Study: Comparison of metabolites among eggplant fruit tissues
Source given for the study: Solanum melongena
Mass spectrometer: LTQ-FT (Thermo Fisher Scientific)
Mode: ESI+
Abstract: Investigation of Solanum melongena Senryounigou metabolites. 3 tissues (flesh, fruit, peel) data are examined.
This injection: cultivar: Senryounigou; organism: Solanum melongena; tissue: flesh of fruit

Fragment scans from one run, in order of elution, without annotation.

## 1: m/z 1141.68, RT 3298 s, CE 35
1010.56	4
1081.60	100
1082.67	62
1083.65	26
1084.70	5
1111.76	4
1121.67	39
1122.65	24
1123.69	6

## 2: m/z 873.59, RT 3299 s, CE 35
533.39	48
534.42	20
535.38	5
592.48	19
593.40	100
594.36	39
595.43	7

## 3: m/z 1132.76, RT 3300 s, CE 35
1043.38	5
1101.51	100
1102.42	6

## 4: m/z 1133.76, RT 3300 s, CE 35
1101.47	100
1102.51	50

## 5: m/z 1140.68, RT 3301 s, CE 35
1010.62	3
1053.52	4
1081.07	10
1081.69	100
1082.73	60
1083.69	26
1084.84	6
1121.58	38
1122.63	25
1123.76	9

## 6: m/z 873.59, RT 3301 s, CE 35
533.37	53
534.42	20
535.41	5
592.35	18
593.36	100
594.40	38
595.46	8

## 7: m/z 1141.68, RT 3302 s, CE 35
1010.74	4
1081.59	100
1082.67	56
1083.72	27
1084.76	6
1111.77	4
1121.67	44
1122.66	20
1123.67	6
1124.73	3

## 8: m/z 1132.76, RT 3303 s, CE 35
665.34	4
1043.39	5
1101.52	100
1102.58	4

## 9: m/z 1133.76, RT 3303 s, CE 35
1043.60	4
1101.48	100
1102.61	51

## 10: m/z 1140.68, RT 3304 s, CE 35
1010.62	6
1081.62	100
1082.68	52
1083.70	23
1084.72	9
1121.65	37
1122.60	25
1123.67	11
1124.75	4

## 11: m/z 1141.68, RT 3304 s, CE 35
1010.55	4
1081.68	100
1082.67	58
1083.62	29
1084.59	6
1121.68	35
1122.70	25
1123.67	7

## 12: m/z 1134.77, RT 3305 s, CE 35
1044.60	4
1101.53	100
1102.55	99
1103.63	20

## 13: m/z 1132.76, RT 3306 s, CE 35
665.45	3
1043.50	3
1101.43	100
1102.55	5

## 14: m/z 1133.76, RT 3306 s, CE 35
1101.49	100
1102.47	45

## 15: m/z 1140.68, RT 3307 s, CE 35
1010.57	4
1011.74	3
1053.70	7
1081.59	100
1082.66	61
1083.68	26
1084.77	5
1111.71	3
1121.66	33
1122.73	21
1123.66	9

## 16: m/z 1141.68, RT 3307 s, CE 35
1010.60	5
1053.63	4
1081.64	100
1082.66	59
1083.63	26
1084.58	5
1121.69	41
1122.71	21
1123.69	11
1124.85	4

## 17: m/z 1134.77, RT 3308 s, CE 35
1101.43	100
1102.49	98
1103.65	23

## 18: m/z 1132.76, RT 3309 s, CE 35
1101.45	100
1102.48	3

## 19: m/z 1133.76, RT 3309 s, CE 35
1101.48	100
1102.51	48

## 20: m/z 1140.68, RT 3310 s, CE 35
1010.53	6
1053.61	3
1054.73	4
1080.98	8
1081.63	100
1082.66	62
1083.64	20
1084.69	9
1121.68	44
1122.61	25
1123.70	13
1124.70	4

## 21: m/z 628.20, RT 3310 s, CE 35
207.13	18
223.18	34
224.93	6
251.04	4
267.17	20
283.52	4
284.83	7
297.48	4
355.09	64
356.04	8
370.97	100
372.00	8
396.35	5
414.45	6
429.04	9
444.94	23
561.13	7
577.18	6
592.70	30
594.44	7
608.39	19
609.59	11

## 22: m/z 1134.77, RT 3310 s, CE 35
1101.53	100
1102.57	87
1103.46	21

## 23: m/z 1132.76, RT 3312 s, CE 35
665.39	4
1043.48	6
1101.43	100
1102.43	5

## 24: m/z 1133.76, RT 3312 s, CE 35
1043.50	4
1101.44	100
1102.56	46

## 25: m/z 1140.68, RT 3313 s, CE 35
1010.65	6
1081.60	100
1082.65	50
1083.65	26
1084.72	4
1121.71	41
1122.66	25
1123.73	9

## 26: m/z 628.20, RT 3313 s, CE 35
191.12	9
207.15	17
223.09	42
251.09	5
267.12	30
341.17	5
355.12	73
356.26	9
371.04	100
372.03	4
396.45	6
413.41	4
414.44	5
429.16	9
430.10	8
444.98	35
446.19	4
577.30	7
592.78	21
595.40	4
608.48	34
609.38	5

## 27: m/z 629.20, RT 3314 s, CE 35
191.14	6
207.14	17
223.19	40
224.17	6
240.76	5
251.12	6
267.13	12
268.06	4
297.11	3
355.06	51
356.09	13
371.06	100
372.01	24
388.45	5
428.97	9
445.01	31
446.12	11
592.70	15
593.69	10
610.37	3

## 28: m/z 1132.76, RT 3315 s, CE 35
1043.61	4
1101.42	100
1102.50	6

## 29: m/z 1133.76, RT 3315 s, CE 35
1101.44	100
1102.46	46

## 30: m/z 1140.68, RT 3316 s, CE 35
1010.71	6
1053.63	4
1054.87	3
1081.06	11
1081.67	100
1082.64	64
1083.72	26
1084.67	6
1121.71	37
1122.64	25
1123.72	8

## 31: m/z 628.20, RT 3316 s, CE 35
207.04	13
223.16	36
225.15	5
240.84	4
267.00	27
273.78	4
284.90	4
297.19	4
355.21	88
370.97	100
372.09	11
414.18	8
428.95	13
444.99	37
553.48	3
560.35	3
577.28	6
578.09	3
592.74	19
596.47	3
608.39	39
609.04	5

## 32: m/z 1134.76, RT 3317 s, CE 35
1101.49	100
1102.59	81
1103.63	25

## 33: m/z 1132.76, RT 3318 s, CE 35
1043.58	3
1101.48	100
1102.38	4

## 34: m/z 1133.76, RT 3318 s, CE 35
1101.52	100
1102.51	37

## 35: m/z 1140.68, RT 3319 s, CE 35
1010.73	5
1053.67	5
1081.63	100
1082.66	64
1083.71	22
1084.71	7
1112.00	4
1121.63	39
1122.71	21
1123.71	8

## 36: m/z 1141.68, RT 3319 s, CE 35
1010.57	4
1011.53	4
1081.60	100
1082.67	59
1083.70	29
1084.75	8
1121.70	46
1122.69	24
1123.63	10

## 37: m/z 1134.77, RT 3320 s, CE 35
1044.49	4
1101.51	84
1102.52	100
1103.56	24

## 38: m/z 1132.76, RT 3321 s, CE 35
665.48	3
1043.48	7
1101.48	100
1102.59	5

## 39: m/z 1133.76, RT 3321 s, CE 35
1101.43	100
1102.51	50

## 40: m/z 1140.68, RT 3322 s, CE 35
1010.53	4
1053.66	4
1081.60	100
1082.66	46
1083.68	23
1084.66	4
1121.68	34
1122.67	18
1123.66	8

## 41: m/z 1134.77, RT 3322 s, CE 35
1101.51	100
1102.53	100
1103.51	30

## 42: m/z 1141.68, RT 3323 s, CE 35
1010.67	5
1011.65	3
1081.64	100
1082.69	66
1083.65	22
1084.59	7
1111.63	4
1121.65	45
1122.68	28
1123.69	12
1124.73	4

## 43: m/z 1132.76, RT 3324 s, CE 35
1043.57	3
1101.42	100
1102.53	4

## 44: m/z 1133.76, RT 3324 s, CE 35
1101.49	100
1102.51	50

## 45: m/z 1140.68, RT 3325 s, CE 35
1010.49	6
1054.84	4
1081.59	100
1082.67	59
1083.69	22
1084.73	6
1121.62	44
1122.65	24
1123.67	6
1124.65	4

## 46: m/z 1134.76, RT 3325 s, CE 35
1101.46	100
1102.49	79
1103.47	23

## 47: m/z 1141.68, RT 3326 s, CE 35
1010.62	7
1053.62	3
1081.61	100
1082.67	54
1083.69	21
1084.65	5
1121.69	40
1122.62	22
1123.63	10
1124.64	3

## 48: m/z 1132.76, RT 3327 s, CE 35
1043.31	3
1101.47	100
1102.52	6

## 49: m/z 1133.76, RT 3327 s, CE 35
1101.46	100
1102.50	47

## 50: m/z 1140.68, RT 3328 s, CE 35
1010.61	5
1053.57	4
1081.61	100
1082.66	60
1083.64	23
1084.64	8
1121.67	48
1122.70	22
1123.73	8
1124.80	5

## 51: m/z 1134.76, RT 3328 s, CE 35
1101.50	100
1102.50	94
1103.62	22

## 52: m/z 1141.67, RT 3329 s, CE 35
1010.54	5
1053.67	3
1081.65	100
1082.67	54
1083.64	24
1084.74	5
1121.71	37
1122.70	24
1123.71	10
1124.62	3

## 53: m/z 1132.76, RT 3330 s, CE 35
665.41	4
1101.44	100
1102.55	4

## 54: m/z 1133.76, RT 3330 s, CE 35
1101.50	100
1102.55	39

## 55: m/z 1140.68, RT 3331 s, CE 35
914.59	3
1010.72	4
1011.68	4
1053.66	5
1081.65	100
1082.67	52
1083.67	21
1084.77	5
1111.93	3
1121.74	37
1122.71	23
1123.66	8

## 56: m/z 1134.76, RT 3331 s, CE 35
1044.36	3
1101.43	100
1102.50	89
1103.50	25

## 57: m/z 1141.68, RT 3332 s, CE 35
1010.52	4
1053.69	4
1081.62	100
1082.64	59
1083.72	26
1084.68	7
1121.62	37
1122.66	27
1123.63	10
1124.78	4

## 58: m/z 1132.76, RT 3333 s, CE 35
1043.45	4
1101.42	100
1102.65	4

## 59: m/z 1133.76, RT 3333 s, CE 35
1043.46	3
1101.50	100
1102.51	48

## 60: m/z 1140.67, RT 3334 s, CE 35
1010.56	6
1053.75	3
1081.60	100
1082.61	43
1083.62	19
1084.61	6
1111.77	4
1121.69	37
1122.67	25
1123.66	8
1124.68	4

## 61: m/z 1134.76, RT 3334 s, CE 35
1101.47	100
1102.48	97
1103.60	30

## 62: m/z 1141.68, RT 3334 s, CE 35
1010.64	5
1081.70	100
1082.66	63
1083.64	29
1084.70	5
1121.66	38
1122.73	24
1123.73	13

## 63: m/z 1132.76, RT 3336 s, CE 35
1043.52	3
1101.47	100
1102.47	5
